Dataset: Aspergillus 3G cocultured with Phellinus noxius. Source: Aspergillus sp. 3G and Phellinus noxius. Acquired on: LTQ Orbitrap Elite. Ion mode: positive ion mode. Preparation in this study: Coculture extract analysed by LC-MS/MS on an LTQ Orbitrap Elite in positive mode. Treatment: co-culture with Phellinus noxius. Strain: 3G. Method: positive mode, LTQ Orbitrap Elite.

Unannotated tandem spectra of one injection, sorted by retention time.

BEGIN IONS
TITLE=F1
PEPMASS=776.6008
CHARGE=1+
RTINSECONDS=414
758.594 100
757.491 2
513.362 10
512.358 7
499.382 10
498.379 6
495.346 4
494.344 3
481.372 7
480.369 4
END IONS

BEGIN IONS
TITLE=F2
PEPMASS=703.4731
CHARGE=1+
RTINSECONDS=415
685.465 35
668.462 2
667.454 5
615.386 5
603.386 10
587.392 2
586.384 9
585.376 36
577.371 14
575.347 2
573.377 7
559.361 27
557.382 14
549.376 3
531.366 100
529.352 4
474.332 3
447.272 13
335.219 6
END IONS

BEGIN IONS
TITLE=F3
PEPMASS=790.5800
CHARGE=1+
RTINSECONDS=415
732.514 4
731.506 11
704.515 25
703.511 100
688.520 2
687.518 9
END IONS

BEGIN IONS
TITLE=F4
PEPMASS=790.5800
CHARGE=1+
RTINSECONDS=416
732.510 2
731.507 12
704.515 14
703.511 100
687.518 9
END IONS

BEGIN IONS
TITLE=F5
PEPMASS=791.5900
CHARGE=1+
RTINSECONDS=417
791.586 2
732.515 6
731.505 11
704.514 44
703.511 100
688.520 4
687.518 8
END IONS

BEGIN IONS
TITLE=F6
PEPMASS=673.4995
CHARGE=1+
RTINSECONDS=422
673.501 100
655.493 29
654.484 8
641.441 3
613.451 2
573.416 5
561.413 38
559.357 7
549.376 4
544.370 3
543.357 2
501.359 2
431.276 7
416.284 2
393.315 4
392.248 6
391.245 6
377.266 48
376.254 6
375.250 94
374.239 2
337.197 3
336.223 6
335.219 8
321.240 28
320.227 4
319.224 54
318.212 3
317.209 5
303.230 3
301.214 10
END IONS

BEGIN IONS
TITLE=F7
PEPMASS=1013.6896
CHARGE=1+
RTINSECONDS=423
1013.697 100
1011.799 2
1011.582 2
1009.702 1
1008.707 1
END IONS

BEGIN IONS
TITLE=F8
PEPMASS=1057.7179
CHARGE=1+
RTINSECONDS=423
1057.723 100
1055.838 2
1055.604 2
1053.728 1
1052.733 1
END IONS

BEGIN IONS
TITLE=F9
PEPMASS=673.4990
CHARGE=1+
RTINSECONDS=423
673.500 100
655.491 10
654.480 7
641.443 1
573.412 1
572.400 2
561.415 9
560.402 10
559.363 3
549.374 2
501.359 2
431.276 6
415.279 1
393.314 5
393.208 2
392.249 3
391.245 2
377.266 36
376.254 10
375.250 58
373.235 1
337.199 3
336.222 3
335.219 4
321.240 24
320.227 7
319.224 33
318.212 2
317.208 2
303.229 2
301.213 4
END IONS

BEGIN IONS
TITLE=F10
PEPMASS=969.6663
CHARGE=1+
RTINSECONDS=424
969.670 100
967.771 2
967.572 2
965.676 1
END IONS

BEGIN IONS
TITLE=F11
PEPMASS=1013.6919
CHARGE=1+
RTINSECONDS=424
1013.697 100
1011.800 3
1011.582 2
1009.702 1
1008.707 1
END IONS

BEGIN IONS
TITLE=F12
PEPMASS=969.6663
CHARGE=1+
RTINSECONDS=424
969.672 100
967.777 1
967.577 1
966.672 2
END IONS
